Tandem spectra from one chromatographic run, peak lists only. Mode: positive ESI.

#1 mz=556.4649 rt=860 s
strong (>30%): 150.126 554.557 556.469
medium (5-30%): 101.111 160.115 161.126 201.160 273.260 299.158 369.354 399.368 418.361 420.888 513.403 514.415 515.418 516.425 541.446 553.437 554.398 554.459 554.465

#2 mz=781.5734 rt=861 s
strong (>30%): 136.111 150.127 495.343 778.509 778.550 779.558 781.573
medium (5-30%): 135.107 156.143 165.083 172.115 184.074 217.104 359.221 372.236 494.331 759.730 762.520 763.570 777.538 778.379 778.618

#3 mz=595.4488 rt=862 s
strong (>30%): 554.409 593.444 595.447
medium (5-30%): 137.115 149.058 150.129 150.183 240.194 269.222 308.315 311.295 339.367 362.372 527.435 553.406 553.429 555.416 556.441 592.455 592.582 593.334 593.581

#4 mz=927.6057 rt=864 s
strong (>30%): 927.600
medium (5-30%): 127.042 145.050 150.129 152.057 201.140 216.922 217.157 226.947 244.982 262.140 333.948 336.221 351.218 353.213 445.347 455.259 505.459 672.474 922.740 924.723 925.764

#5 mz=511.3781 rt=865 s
strong (>30%): 508.575 509.580 511.373
medium (5-30%): 111.119 136.108 212.104 236.230 242.243 252.231 264.270 265.263 284.335 306.963 371.326 464.475 467.372 469.356 471.375 508.500 509.376 509.410 509.480

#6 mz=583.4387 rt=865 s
strong (>30%): 150.126 282.275 580.479 581.427 583.434
medium (5-30%): 121.103 136.110 159.961 198.086 268.298 282.167 283.282 296.990 310.313 540.231 541.443 543.457 561.478 580.578 581.479 581.585 581.655

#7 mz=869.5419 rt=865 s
strong (>30%): 150.128 151.132 801.555
medium (5-30%): 135.103 164.141 165.149 172.120 173.121 287.144 319.224 330.285 433.321 502.337 519.282 521.314 545.475 736.471 802.550 803.553 865.651 866.658 867.665

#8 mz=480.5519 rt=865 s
strong (>30%): 480.547
medium (5-30%): 94.077 111.119 133.072 142.128 145.100 148.942 156.138 228.228 243.952 244.170 270.333 315.212 421.337 431.459 437.386 441.127 451.386 477.486 478.234 478.351 478.442

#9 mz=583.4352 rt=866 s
strong (>30%): 583.433
medium (5-30%): 134.017 134.105 150.127 151.128 157.100 187.074 226.948 236.029 282.276 283.281 295.257 328.162 343.342 483.343 541.439 543.417 543.459 580.484 581.429 581.477 581.575

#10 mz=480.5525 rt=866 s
strong (>30%): 480.548
medium (5-30%): 122.113 147.118 150.127 199.175 217.104 226.086 241.086 242.283 253.262 270.988 277.106 300.130 310.317 390.320 436.365 445.326 446.369 461.420 477.419 478.343 478.428

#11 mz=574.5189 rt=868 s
strong (>30%): 111.115 150.128 151.130 159.117 185.135 204.186 290.204 303.154 307.128 310.278 345.270 455.421 528.464 531.463 556.538 571.444 571.460 571.498 571.598 572.466 572.511 572.522

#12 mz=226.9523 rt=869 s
strong (>30%): 90.974 96.082 109.097 155.073 158.965 166.164 183.092 185.097 209.104 211.120 215.167 225.139 225.198
medium (5-30%): 170.178

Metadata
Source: Streptococcus pneumoniae
Instrument: maXis
Material: biofilm extract
Study: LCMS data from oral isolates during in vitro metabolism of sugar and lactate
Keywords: oral bacteria
MassIVE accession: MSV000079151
